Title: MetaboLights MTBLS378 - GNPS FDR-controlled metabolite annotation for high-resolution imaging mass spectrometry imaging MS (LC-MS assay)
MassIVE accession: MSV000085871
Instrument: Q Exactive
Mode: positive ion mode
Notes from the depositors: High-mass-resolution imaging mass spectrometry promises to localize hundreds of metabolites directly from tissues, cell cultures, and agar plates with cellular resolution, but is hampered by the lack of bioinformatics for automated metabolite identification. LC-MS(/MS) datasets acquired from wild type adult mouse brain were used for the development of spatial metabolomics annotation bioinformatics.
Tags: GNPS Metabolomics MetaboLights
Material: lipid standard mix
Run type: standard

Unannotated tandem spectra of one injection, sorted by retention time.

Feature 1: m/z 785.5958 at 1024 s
Strong, >25%: 353.1597 595.4211 596.4246 708.5502. Weak, <25%: 184.0736 185.0769 297.0969 298.1014 354.1632 409.2220 410.2260 465.2857 466.2885 483.2957 484.2998 522.3502 652.4872 707.5507 768.5709.

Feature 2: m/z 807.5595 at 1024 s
Strong, >25%: 184.0737. Weak, <25%: 59.0614 91.0791 156.9563 224.7836 264.7925 276.0750 392.3029 798.0499 798.5486 799.5557.

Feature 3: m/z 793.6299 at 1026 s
Strong, >25%: 422.2174 534.3433 590.4059 646.4682 776.6049. Weak, <25%: 184.0734 348.1445 366.1554 404.2074 460.2698 478.2791 702.5297 725.5600.

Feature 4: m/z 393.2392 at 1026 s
Strong, >25%: 155.0105 239.2370 393.2405.

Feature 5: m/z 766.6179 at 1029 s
Strong, >25%: 531.4056 615.4982. Weak, <25%: 184.0739 337.2720 351.2521 352.2583 353.2683 543.4049 561.4141 613.4821 614.4922 631.4894 674.4275 723.5579.

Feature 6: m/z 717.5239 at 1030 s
Strong, >25%: 184.0736 602.5226. Weak, <25%: 118.0863 700.5032.

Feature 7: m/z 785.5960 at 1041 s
Strong, >25%: 596.4255 708.5499 785.5872. Weak, <25%: 184.0732 297.0963 353.1584 354.1637 409.2235 410.2244 465.2849 466.2894 484.2993 595.4210 652.4865 707.5437.

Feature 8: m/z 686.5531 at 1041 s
Strong, >25%: 315.1440 427.2693 539.3944 669.5295. Weak, <25%: 184.0736 241.0706 297.1337 426.2600 483.3333.

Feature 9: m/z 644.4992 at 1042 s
Strong, >25%: 546.5256 626.4917. Weak, <25%: 528.5165 644.5015.

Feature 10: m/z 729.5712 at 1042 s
Strong, >25%: 711.5616 729.5771. Weak, <25%: 184.0734.

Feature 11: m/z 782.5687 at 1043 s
Strong, >25%: 595.4207 707.5461. Weak, <25%: 184.0734 297.0970 353.1591 409.2226 465.2850 483.2989 521.3481 651.4877.

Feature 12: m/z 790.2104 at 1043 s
Strong, >25%: 71.0594 184.0735 683.1353 703.5721 773.1846. Weak, <25%: 322.1771 365.8261 413.9270 588.1351 604.5342 605.5413 667.1009 697.0517 701.1459 704.5791 711.1036 711.5645 723.7229 729.5728 730.5612 755.1751 757.1467.

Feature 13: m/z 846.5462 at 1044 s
Strong, >25%: 184.0736 846.5487. Weak, <25%: 674.4387 688.4207 746.4654 794.5357 796.5458 797.5562 810.5240 812.5471 828.5394.

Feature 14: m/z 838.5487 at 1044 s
Strong, >25%: 184.0735 838.5474. Weak, <25%: 645.4406 653.5424 674.4414 675.4386 688.4165 689.4193 715.1146 731.1425 746.4570 780.5536 796.5485 797.5573 812.5406 813.5469 829.0420 829.5427.

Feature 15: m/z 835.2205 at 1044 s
Strong, >25%: 712.1147 728.1450. Weak, <25%: 184.0734 223.0648 596.1376 638.0947 654.1213 704.5745 711.1107 727.1456 835.2192.

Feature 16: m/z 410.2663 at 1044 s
Strong, >25%: 393.2403. Weak, <25%: 155.0104 410.2680.

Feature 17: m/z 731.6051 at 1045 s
Strong, >25%: 184.0735 731.5952. Weak, <25%: 713.5698.

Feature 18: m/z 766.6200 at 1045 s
Strong, >25%: 70.9569 491.3740 615.4980. Weak, <25%: 70.9539 184.0735 227.1283 277.2180 336.2693 337.2729 351.2538 538.7891 608.6299 613.4781 614.4900 625.5101 631.4955 632.4968 674.4372.

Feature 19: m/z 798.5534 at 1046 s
Strong, >25%: 184.0737 780.5563 798.5595. Weak, <25%: 85.0772 99.8826 104.1076 143.8726 155.1841 173.1578 307.9745 345.3614 348.1391 539.3190 595.3868 609.4315 651.4474 686.5646 770.1564 789.5359.

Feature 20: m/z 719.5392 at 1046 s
Strong, >25%: 604.5380. Weak, <25%: 71.0166 184.0735.

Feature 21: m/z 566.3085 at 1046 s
Strong, >25%: 566.3096. Weak, <25%: 78.8776 96.0509 100.1240 121.1112 184.0743.

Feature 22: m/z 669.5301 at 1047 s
Strong, >25%: 241.0711 297.1331 315.1443 371.2070 427.2691 483.3334 539.3907. Weak, <25%: 259.0822 426.2547 669.5303.

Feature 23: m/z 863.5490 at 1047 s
Strong, >25%: 184.0734 649.4790. Weak, <25%: 68.9511 96.9033 185.0771 674.4309 705.5396 723.4793 733.5353 796.5341 845.5325.

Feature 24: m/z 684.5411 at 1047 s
Strong, >25%: 425.2535 537.3792 667.5153. Weak, <25%: 70.9926 257.0658 313.1289 369.1907 481.3162 593.4418 684.5408.

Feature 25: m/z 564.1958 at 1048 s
Strong, >25%: 564.1965. Weak, <25%: 53.9187 70.9436 70.9480 169.1008 262.0280 282.9899 302.1559 378.7862 399.4543 408.4693 504.1080.

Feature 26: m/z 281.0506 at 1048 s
Strong, >25%: 71.1262 281.0535. Weak, <25%: 52.3329 66.7683 71.1221 75.6177 76.5437 90.3671 92.7385 102.2455 107.5700 120.0316 160.8800 235.3268.

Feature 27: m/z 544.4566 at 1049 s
Strong, >25%: 355.2846 383.3156 544.4616.

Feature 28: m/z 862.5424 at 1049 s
Strong, >25%: 184.0735 862.5458. Weak, <25%: 104.1072 109.9420 289.2481 674.4407 688.4218 706.4264 722.4258 745.2117 796.5495 812.5358 828.5421 844.5352 853.5845.

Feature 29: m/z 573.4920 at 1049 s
Strong, >25%: 573.4929. Weak, <25%: 60.0773 71.9810 71.9848 74.9864 125.8649 207.7785 252.9589 265.9682 469.8430.

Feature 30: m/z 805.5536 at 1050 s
Strong, >25%: 184.0736. Weak, <25%: 104.1081 138.0376 317.2909 541.3704 723.6788 782.5690 790.0479 793.3810 798.0508 798.5495.

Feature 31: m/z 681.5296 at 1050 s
Strong, >25%: 253.0708 309.1335 327.1440 439.2694. Weak, <25%: 70.9694 551.3950.

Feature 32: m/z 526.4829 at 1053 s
Strong, >25%: 70.9507 70.9550 239.1647 327.2013 351.2883 481.4278 509.4091. Weak, <25%: 102.8882 167.8374 212.9243 351.2532 438.6690.

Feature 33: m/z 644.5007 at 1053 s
Strong, >25%: 546.5252 626.4914. Weak, <25%: 644.5011.

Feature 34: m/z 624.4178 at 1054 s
Strong, >25%: 607.3943. Weak, <25%: 319.1900 451.9840 545.9677.

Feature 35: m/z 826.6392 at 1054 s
Strong, >25%: 71.0691 184.0734 308.0663 325.0923 568.3562 680.4830 810.6221. Weak, <25%: 71.0735 147.1495 307.0793 326.0965 437.2173 438.2221 456.2310 550.3494 567.3508 665.5693 679.4760 703.2012 723.5978 767.4882 782.6115.

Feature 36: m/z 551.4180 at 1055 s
Strong, >25%: 253.0708 309.1335 327.1440. Weak, <25%: 71.0864 181.0497 209.0812 271.0812 439.2691 488.3517 506.3604.

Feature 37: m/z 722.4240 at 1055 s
Strong, >25%: 184.0736 704.4082. Weak, <25%: 91.0546 196.9311 250.7430 533.1547 567.8336.

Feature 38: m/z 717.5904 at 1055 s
Strong, >25%: 184.0735 717.5918. Weak, <25%: 602.5227 700.5038.

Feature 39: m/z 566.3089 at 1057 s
Strong, >25%: 566.3101. Weak, <25%: 71.0172 71.0238 102.9381 184.0737 315.2325 522.6554 523.8600.

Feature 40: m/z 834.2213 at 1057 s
Strong, >25%: 184.0736 371.1010 445.1205 711.1136 727.1442 834.2178. Weak, <25%: 83.0866 142.1462 180.0780 315.9851 355.0699 371.1405 519.1327 537.1753 547.8889 637.0914 653.1279 674.4404 777.4929 784.9543 812.5343.

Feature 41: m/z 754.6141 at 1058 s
Strong, >25%: 74.0972 754.6207. Weak, <25%: 184.0740 725.5572.

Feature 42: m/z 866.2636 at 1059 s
Strong, >25%: 355.0703 356.0715 357.0683 371.1017 372.1015 373.0999 445.1192 446.1225 447.1187 505.1068 817.2159 866.2693. Weak, <25%: 184.0739 237.0810 299.0624 429.0914 431.0864 503.1092 521.1387 579.1249 803.1557 831.2272.

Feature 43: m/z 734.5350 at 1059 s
Strong, >25%: 257.2267 327.2328 329.2481 717.5114 734.5444. Weak, <25%: 165.1313 184.0741 410.9561 580.1899 605.5411 723.6437.

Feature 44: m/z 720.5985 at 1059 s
Strong, >25%: 184.0735 720.6007. Weak, <25%: 51.9297 69.9918 97.8644 141.0792 149.0817 185.0777 186.0785 206.7757 276.8305 603.5305 605.5427.

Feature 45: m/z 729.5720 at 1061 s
Strong, >25%: 184.0734 711.5620. Weak, <25%: 99.0592 408.9468 713.7764.

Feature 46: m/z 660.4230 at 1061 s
Strong, >25%: 660.4218. Weak, <25%: 70.9120 105.9086 165.9082 184.0739 267.0535 326.8192 417.7189 418.2583 502.3871 530.3892.

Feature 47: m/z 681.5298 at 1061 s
Strong, >25%: 253.0710 309.1338 327.1440 383.2068 439.2697 495.3322 551.3947. Weak, <25%: 71.0864 271.0816 607.4570.

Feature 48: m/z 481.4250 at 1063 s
Strong, >25%: 239.1642 351.2892. Weak, <25%: 71.0507 71.0550 221.1538 257.1743 463.3299 481.4230.

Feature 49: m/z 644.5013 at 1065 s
Strong, >25%: 546.5255 626.4918. Weak, <25%: 528.5137.

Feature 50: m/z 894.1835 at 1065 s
Strong, >25%: 757.0226 845.1024 859.1522 877.1624 894.1887. Weak, <25%: 184.0742 194.1112 221.0857 239.0956 668.9553 683.0024 755.9845 771.0769 787.1052 861.1310 863.1039.

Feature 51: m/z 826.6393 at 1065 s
Strong, >25%: 325.0922 680.4825 810.6177. Weak, <25%: 184.0736 307.0841 308.0620 326.0951 437.2172 438.2213 549.3419 550.3483 567.3533 568.3566 679.4788.

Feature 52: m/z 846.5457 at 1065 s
Strong, >25%: 184.0735 846.5496. Weak, <25%: 145.1343 185.0772 603.5364 674.4410 700.4560 794.5390 810.5313 812.5408 828.5377.

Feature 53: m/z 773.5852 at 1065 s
Strong, >25%: 71.1003 184.0732. Weak, <25%: 71.1051 72.0815 91.8969 226.8260 255.0216 684.4171 723.4619 723.5750.

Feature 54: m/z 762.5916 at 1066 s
Strong, >25%: 577.5171 603.5360 619.5341 762.5894. Weak, <25%: 60.0817 62.0611 82.0717 140.0103 184.0743 185.8985 351.2074 601.5163 604.5355 608.1352 717.5021 722.8700 744.4393.

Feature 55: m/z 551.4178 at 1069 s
Strong, >25%: 253.0705 309.1336 327.1441 488.3507 506.3608. Weak, <25%: 235.0608 299.1490 408.3857 439.2688.

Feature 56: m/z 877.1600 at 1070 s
Strong, >25%: 683.0094 771.0790 787.1104 859.1495. Weak, <25%: 70.9607 70.9647 184.0739 221.0851 239.0954 534.9691 549.0237 608.9923 757.0325 789.0883 805.1262 845.0924 877.1722.

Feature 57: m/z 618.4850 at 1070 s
Strong, >25%: 520.5103 600.4752.

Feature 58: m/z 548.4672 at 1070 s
Strong, >25%: 475.4145 548.4645. Weak, <25%: 419.3522 475.3481 531.4699.

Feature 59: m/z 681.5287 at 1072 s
Strong, >25%: 253.0708 271.0810 309.1339 327.1440 383.2063 439.2692. Weak, <25%: 495.3330 551.3937 664.4523.

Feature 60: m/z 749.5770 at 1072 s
Strong, >25%: 749.5811. Weak, <25%: 70.9695 70.9737 74.0204 87.0927 88.9548 164.1133 170.9244 179.9710 184.0747 364.2616 365.2668 385.2769 386.2817 604.5446 605.5469 606.5457 608.5099 723.4949.

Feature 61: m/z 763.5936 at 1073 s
Strong, >25%: 71.0426 184.0737 578.5205 604.5391 730.4590 763.5949. Weak, <25%: 71.0392 190.8037 229.1452 359.0058 359.3281 620.5297 686.1113 746.4545.

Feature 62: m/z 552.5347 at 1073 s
Strong, >25%: 327.1439 489.3544 507.3663 517.5002 534.4875 535.5074. Weak, <25%: 248.2949 253.0712 309.1329 328.1474 371.1021 377.4203 393.3741 408.3751 409.3864 499.4876.

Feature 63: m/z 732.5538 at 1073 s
Strong, >25%: 603.5357 732.5485. Weak, <25%: 184.0740.
